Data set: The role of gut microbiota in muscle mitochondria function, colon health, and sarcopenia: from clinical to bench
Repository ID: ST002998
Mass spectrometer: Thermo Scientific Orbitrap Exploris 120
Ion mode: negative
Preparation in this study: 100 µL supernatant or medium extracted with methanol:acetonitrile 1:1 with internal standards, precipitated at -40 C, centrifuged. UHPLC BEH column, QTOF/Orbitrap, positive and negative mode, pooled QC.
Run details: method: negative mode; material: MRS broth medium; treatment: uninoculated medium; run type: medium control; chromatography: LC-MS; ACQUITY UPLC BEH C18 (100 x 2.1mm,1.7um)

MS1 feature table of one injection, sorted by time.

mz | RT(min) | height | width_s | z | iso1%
227.2 | 0.07 | 5.5e4 | 7 | - | -
287.0 | 0.07 | 4.5e4 | 4 | - | -
207.0 | 0.09 | 5.9e4 | 6 | - | -
281.2 | 0.10 | 8.6e4 | 4 | - | -
256.2 | 0.14 | 1.2e5 | 6 | - | -
327.2 | 0.15 | 9.6e4 | 6 | - | -
239.1 | 0.16 | 5.4e4 | 6 | - | -
227.2 | 0.20 | 5.0e4 | 4 | - | -
296.1 | 0.21 | 5.5e4 | 3 | - | -
489.3 | 0.22 | 7.3e5 | 3 | - | -
285.1 | 0.22 | 2.7e5 | 4 | - | -
398.2 | 0.22 | 9.8e4 | 5 | - | -
203.0 | 0.23 | 1.8e6 | 3 | - | -
377.1 | 0.23 | 1.4e6 | 3 | - | -
231.0 | 0.23 | 6.4e5 | 3 | - | -
259.0 | 0.23 | 2.0e5 | 2 | - | -
215.0 | 0.23 | 1.6e5 | 3 | - | -
273.0 | 0.23 | 1.4e5 | 5 | - | -
226.0 | 0.25 | 1.6e6 | 3 | - | -
309.2 | 0.25 | 1.4e6 | 3 | - | -
158.9 | 0.25 | 1.3e6 | 4 | - | -
293.0 | 0.25 | 8.3e5 | 4 | - | -
473.3 | 0.25 | 7.8e5 | 3 | - | -
353.2 | 0.25 | 7.2e5 | 3 | - | -
235.0 | 0.25 | 4.5e5 | 3 | - | -
289.0 | 0.25 | 3.6e5 | 4 | - | -
381.2 | 0.25 | 3.5e5 | 3 | - | -
321.1 | 0.25 | 2.8e5 | 5 | - | -
107.1 | 0.25 | 2.2e5 | 2 | - | -
303.1 | 0.25 | 2.1e5 | 3 | - | -
160.9 | 0.25 | 2.1e5 | 3 | - | -
425.3 | 0.25 | 1.9e5 | 3 | - | -
272.0 | 0.25 | 1.4e5 | 5 | - | -
249.1 | 0.26 | 6.4e5 | 4 | - | -
337.2 | 0.26 | 6.3e5 | 3 | - | -
183.0 | 0.26 | 6.3e5 | 3 | - | -
407.2 | 0.26 | 5.2e5 | 2 | - | -
230.0 | 0.26 | 4.7e5 | 3 | - | -
250.1 | 0.26 | 4.5e5 | 2 | - | -
168.0 | 0.26 | 4.5e5 | 5 | - | -
421.2 | 0.26 | 4.5e5 | 2 | - | -
651.4 | 0.26 | 3.7e5 | 3 | - | -
397.2 | 0.26 | 3.3e5 | 3 | - | -
395.2 | 0.26 | 2.4e5 | 3 | - | -
485.3 | 0.26 | 2.3e5 | 3 | - | -
162.9 | 0.26 | 2.2e5 | 3 | - | -
365.2 | 0.26 | 2.0e5 | 5 | - | -
229.0 | 0.26 | 1.9e5 | 3 | - | -
379.2 | 0.26 | 1.9e5 | 6 | - | -
441.3 | 0.26 | 1.5e5 | 5 | - | -
212.0 | 0.27 | 9.1e5 | 3 | - | -
153.0 | 0.27 | 3.7e5 | 4 | - | -
214.0 | 0.27 | 2.8e5 | 3 | - | -
295.1 | 0.27 | 2.3e5 | 3 | - | -
281.2 | 0.27 | 1.3e5 | 8 | - | -
91.0 | 0.28 | 1.2e6 | 3 | - | -
351.2 | 0.28 | 7.3e5 | 5 | 1 | 32
223.1 | 0.28 | 6.6e5 | 3 | - | -
491.3 | 0.28 | 6.3e5 | 2 | - | -
315.1 | 0.28 | 5.7e5 | 3 | - | -
149.0 | 0.28 | 4.4e5 | 4 | - | -
225.0 | 0.28 | 3.7e5 | 5 | - | -
371.1 | 0.28 | 2.0e5 | 3 | - | -
281.0 | 0.28 | 1.3e5 | 4 | - | -
244.0 | 0.28 | 8.0e4 | 4 | - | -
180.0 | 0.29 | 1.7e6 | 5 | - | -
205.2 | 0.29 | 1.3e6 | 2 | 1 | 19
257.2 | 0.29 | 8.0e5 | 4 | - | -
202.1 | 0.29 | 6.3e5 | 4 | - | -
543.3 | 0.29 | 5.4e5 | 3 | - | -
211.1 | 0.29 | 5.0e5 | 4 | - | -
81.0 | 0.29 | 4.3e5 | 3 | - | -
373.0 | 0.29 | 4.2e5 | 3 | - | -
336.3 | 0.29 | 4.1e5 | 2 | - | -
434.3 | 0.29 | 3.6e5 | 2 | - | -
120.0 | 0.29 | 2.5e5 | 3 | - | -
447.1 | 0.29 | 2.1e5 | 3 | 1 | 38
80.0 | 0.29 | 2.0e5 | 5 | - | -
177.1 | 0.30 | 8.3e5 | 3 | - | -
186.1 | 0.30 | 8.1e5 | 3 | - | -
204.1 | 0.30 | 6.6e5 | 4 | - | -
253.0 | 0.30 | 2.6e5 | 3 | - | -
1177.8 | 0.30 | 7.0e4 | 3 | - | -
85.0 | 0.31 | 1.7e6 | 3 | - | -
778.5 | 0.31 | 1.0e6 | 3 | 1 | 39
733.5 | 0.31 | 1.0e6 | 2 | 1 | 52
693.5 | 0.31 | 6.7e5 | 3 | - | -
263.0 | 0.31 | 6.3e5 | 3 | - | -
135.0 | 0.31 | 5.2e5 | 3 | - | -
804.5 | 0.31 | 5.0e5 | 3 | - | -
171.0 | 0.31 | 4.2e5 | 3 | - | -
760.5 | 0.31 | 3.9e5 | 3 | - | -
175.1 | 0.31 | 3.5e5 | 4 | - | -
475.2 | 0.31 | 1.8e5 | 3 | - | -
329.1 | 0.31 | 8.6e4 | 5 | - | -
865.6 | 0.32 | 1.4e6 | 3 | 1 | 68
248.1 | 0.32 | 1.4e6 | 3 | - | -
151.0 | 0.32 | 1.3e6 | 3 | - | -
172.0 | 0.32 | 1.3e6 | 3 | - | -
276.1 | 0.32 | 1.3e6 | 2 | 1 | 26
